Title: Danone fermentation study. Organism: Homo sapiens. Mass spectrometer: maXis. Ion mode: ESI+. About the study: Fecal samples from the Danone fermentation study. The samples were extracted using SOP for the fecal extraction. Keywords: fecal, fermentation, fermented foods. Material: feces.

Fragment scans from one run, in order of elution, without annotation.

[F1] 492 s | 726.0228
m/z:
726.0198,724.4753,724.4042,723.5991,723.4774,723.3943,718.0211,621.4187,593.3233,389.2717,389.2532,331.2332,302.7142,117.0902
Int.:
56,100,32,36,33,45,21,20,21,30,25,21,26,37

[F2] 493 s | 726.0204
m/z:
726.0217,724.4690,724.3910,724.2942,723.5891,723.4856,723.3950,722.5914,679.4550,621.4219,563.3790,505.3583,244.1658,117.0898
Int.:
95,100,41,19,33,29,93,42,23,19,22,24,39,28

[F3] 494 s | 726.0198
m/z:
726.0193,724.4668,724.3987,723.5896,723.3927,722.5937,718.0168,667.3188,621.4084,447.2913,273.1891,215.1469,117.0918,115.0737
Int.:
46,74,44,24,100,32,16,18,21,16,18,18,26,18

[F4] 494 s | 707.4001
m/z:
707.4026,705.4931,705.4332,704.6385,704.5423,651.3373,407.2968,378.2956,365.1332,233.1791,226.9516,175.1352,101.0976,99.0767
Int.:
100,10,11,9,8,14,8,9,58,8,8,15,8,8

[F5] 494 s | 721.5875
m/z:
721.5863,667.3307,563.3812,505.3344,448.2980,447.2926,389.2546,302.2046,244.1652,235.1639,215.1483,186.1237,157.1218,117.0909
Int.:
100,20,13,29,13,27,14,16,29,13,17,35,19,64

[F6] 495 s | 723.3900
m/z:
723.3943,721.5820,721.5070,720.4487,717.5073,668.3530,599.4313,563.3856,447.2948,313.1992,244.1641,175.1310,117.0922,101.0969
Int.:
100,49,15,12,11,10,28,14,9,13,14,16,21,14

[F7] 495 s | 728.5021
m/z:
728.4974,726.5084,726.0225,725.5173,725.4664,724.9716,724.4659,600.4325,599.4250,447.2937,331.2273,233.1749,186.1228,117.0914
Int.:
100,5,4,3,3,2,2,2,3,2,2,2,2,3

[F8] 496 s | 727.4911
m/z:
727.4907,725.5214,725.4783,725.4240,725.0126,724.9662,724.4669,723.3882,619.4091,600.4288,599.4353,563.3738,244.1632,117.0910
Int.:
100,7,12,4,5,12,15,7,4,5,7,4,5,5

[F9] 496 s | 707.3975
m/z:
707.3968,705.5201,652.3321,651.3402,577.2611,533.2766,505.2699,449.2175,366.1296,365.1367,337.1103,333.0337,287.0321,175.1325
Int.:
100,3,4,8,5,2,2,4,3,10,2,2,3,2

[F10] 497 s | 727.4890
m/z:
727.4910,725.9771,725.4976,725.4083,724.9691,724.4691,724.3947,723.4908,599.4229,337.1044,273.1804,186.1228,158.9635,117.0942
Int.:
100,4,9,4,8,14,5,4,10,10,5,4,4,4

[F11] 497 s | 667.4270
m/z:
665.4556,664.4330,646.9466,646.4332,621.4086,601.4453,601.4117,600.4343,599.4254,365.1291,325.2016,311.2939,229.1412,87.0444
Int.:
20,9,12,13,19,11,9,38,100,12,14,9,20,40

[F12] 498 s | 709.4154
m/z:
709.4144,707.4792,707.3977,706.9711,706.4743,653.3527,651.3318,579.2845,366.1396,365.1362,337.1028,251.1323,226.9522,108.0854
Int.:
100,7,41,3,4,5,4,2,2,8,9,2,2,2

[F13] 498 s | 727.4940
m/z:
727.4902,725.8228,725.5820,725.3483,725.0134,724.9753,724.4638,724.3933,599.4315,338.1100,337.1050,233.1754,184.8891,175.1337
Int.:
100,5,6,5,5,7,13,12,7,15,92,5,6,8

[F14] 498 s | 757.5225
m/z:
757.5215,755.5393,755.0563,754.5075,753.5369,753.5075,727.4871,445.2319,389.2458,366.1407,365.1352,175.1315,158.9701,87.0426
Int.:
100,10,4,3,3,3,3,4,3,9,43,4,3,4

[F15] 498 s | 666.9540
m/z:
666.9484,665.4368,664.4572,663.4625,646.4349,603.3936,600.4346,599.4254,337.1031,325.2046,226.9507,200.1227,90.9783,87.0436
Int.:
93,16,40,29,42,23,50,100,21,19,22,24,20,37

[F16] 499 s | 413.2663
m/z:
413.2611,411.2974,302.1483,301.1294,177.1290,175.1553,171.0042,145.9897,145.0999,140.0715,133.0993,131.0902,123.1154,109.1000
Int.:
100,4,6,4,4,6,4,3,5,5,5,4,3,7

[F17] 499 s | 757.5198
m/z:
757.5198,755.5774,755.5306,755.0396,754.5510,754.4742,627.7333,435.2428,366.1369,365.1352,226.9482,175.1286,158.9662,117.0853
Int.:
100,2,4,4,3,1,2,2,2,15,2,2,3,2

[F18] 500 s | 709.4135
m/z:
709.4165,707.4769,707.3985,707.3265,706.4591,654.3494,653.3472,651.3325,580.2825,579.2852,577.2585,551.2859,365.1355,337.1093
Int.:
100,4,32,2,3,2,7,3,2,3,2,2,10,3

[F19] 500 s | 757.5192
m/z:
757.5195,755.5534,755.0353,754.5575,505.3441,366.1423,365.1376,302.2133,255.1572,244.1689,226.9539,216.9190,215.1460,81.0323
Int.:
100,6,7,3,1,1,10,1,2,2,1,1,2,3

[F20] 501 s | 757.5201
m/z:
757.5189,755.5374,755.0402,754.5703,746.5319,737.4998,724.4706,389.2491,331.2074,302.2027,233.1767,175.1310,158.9626,117.0909
Int.:
100,5,5,1,2,1,1,1,1,1,1,1,1,3

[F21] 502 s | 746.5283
m/z:
744.8456,744.4974,743.5300,737.5048,563.3748,505.3253,273.1840,244.1622,233.1726,226.9509,215.1451,186.1259,175.1340,117.0906
Int.:
100,12,12,12,10,10,21,10,11,9,18,20,19,26

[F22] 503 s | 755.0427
m/z:
755.0424,751.5739,747.5374,563.3743,505.3315,447.2887,389.2562,329.1943,273.1770,255.1541,244.1660,186.1253,175.1311,117.0904
Int.:
100,18,19,17,30,30,39,17,27,21,22,16,38,30

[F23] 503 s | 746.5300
m/z:
744.8447,621.4178,563.3770,447.2810,389.2441,302.7051,273.1854,244.1665,233.1738,215.1450,187.1282,186.1236,175.1302,117.0908
Int.:
100,20,20,10,11,9,19,21,9,12,10,9,16,36

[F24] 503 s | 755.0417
m/z:
755.0447,753.5093,752.5212,737.5096,621.4204,561.3666,505.3326,487.3290,389.2499,365.1365,331.2064,215.1446,175.1329,117.0907
Int.:
100,20,18,35,21,17,36,21,30,25,23,19,25,33

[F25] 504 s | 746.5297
m/z:
744.8446,744.1746,743.5257,679.4570,447.2871,273.1895,244.1668,215.1466,186.1243,175.1316,117.0899,101.0967,99.0797,81.0321
Int.:
100,11,24,13,24,20,11,22,16,23,48,12,18,12

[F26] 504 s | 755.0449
m/z:
755.0415,747.0362,621.4200,563.3788,505.3405,487.3279,389.2520,331.2228,330.2165,215.1443,184.8932,175.1313,117.0907,99.0796
Int.:
100,14,13,12,34,14,14,21,13,25,14,25,38,12

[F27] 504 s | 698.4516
m/z:
698.4542,696.4774,695.9831,695.5486,695.4446,676.4365,581.4075,573.3562,412.0327,337.1167,226.9483,203.1239,158.9633,87.0444
Int.:
100,14,15,3,3,2,3,2,3,3,8,3,4,10

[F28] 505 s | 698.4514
m/z:
698.4523,696.5474,696.4761,695.9781,695.5270,675.9548,675.4426,258.1671,241.1049,229.1452,226.9517,203.1320,117.0896,87.0442
Int.:
100,2,9,11,2,2,2,2,2,1,4,1,1,5

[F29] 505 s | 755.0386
m/z:
755.0452,752.5331,737.4996,563.3662,505.3329,447.2938,389.2577,273.1885,244.1652,226.9499,186.1208,175.1297,117.0895,81.0307
Int.:
100,25,23,32,29,27,39,26,49,25,24,30,27,23

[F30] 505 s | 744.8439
m/z:
744.8474,737.5142,679.4633,621.4174,505.3427,447.2917,273.1882,244.1663,233.1747,215.1444,186.1225,185.1191,175.1344,117.0904
Int.:
100,13,13,15,12,13,10,27,12,30,29,10,13,29

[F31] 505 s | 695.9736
m/z:
695.9726,693.4767,692.4856,676.4498,675.9531,675.4473,646.4279,564.4156,420.8841,311.3019,261.1666,226.9476,117.0957,87.0445
Int.:
100,23,17,25,42,51,23,21,31,21,17,36,18,86

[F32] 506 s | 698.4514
m/z:
698.4523,696.6358,696.4740,695.9711,695.5211,675.4470,669.4590,480.3222,422.8854,337.1090,226.9517,203.1276,117.0907,87.0446
Int.:
100,2,9,12,2,4,2,1,1,1,3,2,1,6

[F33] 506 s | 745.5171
m/z:
745.5176,743.5313,742.4987,679.4606,505.3383,389.2568,387.2407,273.1914,244.1643,215.1444,185.1171,175.1356,157.1216,117.0904
Int.:
100,31,22,30,18,19,15,15,22,30,16,19,16,35

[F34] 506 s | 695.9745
m/z:
695.9730,693.5304,693.4818,692.4778,676.4578,675.9503,675.4454,617.4153,365.1430,359.2014,309.2833,200.1250,87.0435,81.0320
Int.:
100,37,40,25,14,38,67,20,14,14,15,15,63,17

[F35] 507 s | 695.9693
m/z:
695.9738,693.5187,693.4680,693.3656,692.4966,675.9533,675.4529,624.9558,485.3746,371.2408,338.1060,226.9557,184.8893,87.0433
Int.:
100,49,24,12,26,24,24,11,11,11,11,12,19,77

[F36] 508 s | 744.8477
m/z:
744.8438,743.1959,743.0015,742.4962,741.4874,737.5116,735.4913,719.4858,273.1862,244.1650,243.1558,175.1325,117.0906,115.0749
Int.:
100,9,53,56,9,6,6,6,9,7,10,6,16,8

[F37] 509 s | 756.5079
m/z:
756.5096,754.5336,754.0508,753.4936,753.0267,563.3791,503.3054,447.2956,365.1288,337.1080,272.1913,184.8915,133.0847,117.0898
Int.:
100,6,6,7,4,4,3,4,4,5,3,3,4,4

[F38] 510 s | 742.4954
m/z:
742.4956,740.5099,739.5738,738.5159,621.4115,438.2782,409.2674,389.2459,364.2494,337.1048,322.2249,272.1734,267.1775,175.1347
Int.:
100,5,6,5,7,5,5,6,5,6,5,5,7,7

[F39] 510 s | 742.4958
m/z:
742.4962,740.5103,740.4650,739.5815,739.4825,738.5271,737.8386,737.5184,720.4996,719.9973,719.4881,505.3376,390.2485,387.2278
Int.:
100,5,5,4,5,5,5,5,6,9,7,4,4,5

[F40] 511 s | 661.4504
m/z:
661.4513,659.4647,658.9720,658.4561,562.3969,255.9400,233.0755,226.9527,206.1389,184.8833,175.1321,157.1196,99.0794,87.0437
Int.:
100,14,9,5,7,3,5,4,3,4,4,3,5,3

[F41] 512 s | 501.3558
m/z:
501.3556,499.3777,499.3321,388.8504,375.2874,362.9225,320.8677,252.8733,226.9508,184.8939,158.9635,149.0545,101.0702,90.9751
Int.:
100,9,6,3,32,6,3,3,32,4,3,4,7,6

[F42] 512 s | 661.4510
m/z:
661.4503,659.4780,659.4041,658.9771,628.9001,621.4421,551.3198,320.8601,293.1985,252.8786,184.8839,175.1309,157.1221,99.0788
Int.:
100,8,3,6,2,2,2,3,4,2,3,2,3,5

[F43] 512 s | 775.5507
m/z:
773.6162,772.6113,772.5505,737.5068,621.4227,389.2480,302.2114,273.1887,244.1705,215.1466,186.1226,175.1290,117.0902,81.0322
Int.:
22,16,19,17,26,22,21,35,16,28,45,20,100,25

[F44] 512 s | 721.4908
m/z:
721.4908,719.9855,719.5444,719.4982,718.5155,650.9161,535.5248,443.2623,415.2794,226.9640,166.1326,163.0262,117.0931,87.0454
Int.:
100,13,25,24,18,11,10,13,12,12,9,10,29,16

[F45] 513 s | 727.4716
m/z:
727.4725,725.8325,725.5021,725.1572,724.9933,724.5169,724.4697,704.9750,704.4711,229.1465,175.1342,117.0938,108.0861,87.0439
Int.:
100,3,12,3,8,3,2,2,2,2,4,3,5,4

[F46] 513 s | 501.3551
m/z:
501.3531,499.4224,499.3651,376.2921,375.2894,362.9252,252.8739,226.9504,221.1124,216.9306,184.8894,161.0789,160.0777,158.9637
Int.:
100,9,11,9,15,12,7,43,8,7,11,14,7,10

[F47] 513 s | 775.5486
m/z:
773.5626,772.6068,679.4570,563.3755,505.3366,447.2908,389.2566,273.1862,244.1598,233.1719,215.1434,186.1239,175.1312,117.0915
Int.:
35,31,34,50,49,34,34,40,34,34,93,52,75,100

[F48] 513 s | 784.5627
m/z:
784.5616,782.5294,781.5862,679.4492,622.4329,621.4152,563.3760,505.3287,448.3000,447.2908,331.2073,273.1852,215.1432,175.1335
Int.:
100,25,29,23,26,30,22,27,18,24,21,19,18,20

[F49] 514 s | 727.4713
m/z:
727.4713,725.8229,725.4964,725.1411,724.9943,705.4730,704.9725,704.4802,320.8573,200.1180,175.1348,157.1247,99.0823,87.0439
Int.:
100,2,12,2,16,2,4,4,2,2,2,2,2,5

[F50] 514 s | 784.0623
m/z:
784.0604,781.5877,781.4733,780.4501,737.4948,679.4651,621.4140,563.3835,505.3264,447.2926,337.1027,244.1631,175.1345,117.0902
Int.:
100,26,32,24,24,24,45,33,28,46,26,25,25,42

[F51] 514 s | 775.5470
m/z:
772.6071,563.3770,505.3314,447.2915,389.2479,331.2119,302.2079,273.1856,244.1667,215.1463,186.1231,175.1327,117.0909,99.0821
Int.:
40,36,51,52,41,36,34,69,37,49,72,67,100,49

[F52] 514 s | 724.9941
m/z:
724.9966,722.5042,721.5060,705.4655,704.9696,704.4731,375.1735,338.1068,337.1092,226.9535,117.0922,101.0696,87.0439,81.0302
Int.:
100,31,28,33,28,46,12,11,12,21,11,10,30,12

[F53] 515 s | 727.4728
m/z:
727.4730,725.4965,725.1553,724.9979,723.6402,704.9608,704.4714,685.4355,337.0985,217.1034,215.1498,203.1247,88.0487,87.0443
Int.:
100,13,1,14,1,2,4,1,1,1,1,1,1,5

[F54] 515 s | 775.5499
m/z:
773.6238,772.6105,679.4623,621.4252,505.3348,447.2935,302.2094,273.1863,244.1647,233.1725,215.1447,186.1230,175.1332,117.0903
Int.:
39,51,73,50,43,64,70,62,50,53,63,100,76,65

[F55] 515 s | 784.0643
m/z:
784.0663,781.5766,781.4626,780.4602,621.4192,563.3751,505.3341,447.2882,389.2513,313.1976,273.1844,255.1541,244.1642,175.1312
Int.:
100,27,26,47,25,30,21,19,43,21,21,20,22,28

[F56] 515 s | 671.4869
m/z:
671.4884,669.9316,669.4974,669.4265,668.4727,641.4337,581.4160,391.2549,365.1319,357.2815,337.1031,335.2182,311.2962,147.1143
Int.:
100,45,6,54,6,4,5,4,6,5,4,16,6,5

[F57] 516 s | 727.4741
m/z:
727.4744,725.5016,725.1452,724.9944,724.8050,705.9734,704.9709,704.4556,675.4521,229.1407,226.9548,200.1209,117.0896,87.0436
Int.:
100,13,1,13,1,1,2,2,2,2,2,1,2,7

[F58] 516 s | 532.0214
m/z:
532.0245,530.3679,529.5099,527.6825,497.4205,458.3025,453.7822,447.3078,364.0908,268.9629,226.9483,184.8890,111.0762,81.0302
Int.:
100,3,4,3,4,5,3,3,3,4,11,5,3,3

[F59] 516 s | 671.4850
m/z:
671.4877,669.9357,669.4306,667.8098,453.3456,446.9386,391.2424,373.2750,357.2790,339.2608,337.2773,335.2153,159.9675,147.1152
Int.:
100,27,39,3,3,3,6,5,9,3,5,11,3,4

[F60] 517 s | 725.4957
m/z:
725.4871,723.5157,723.4619,722.5161,704.9820,704.4786,685.4265,592.8024,338.1109,337.1068,252.8764,175.1327,117.0902,87.0420
Int.:
100,34,30,22,34,69,21,22,20,29,18,17,21,69
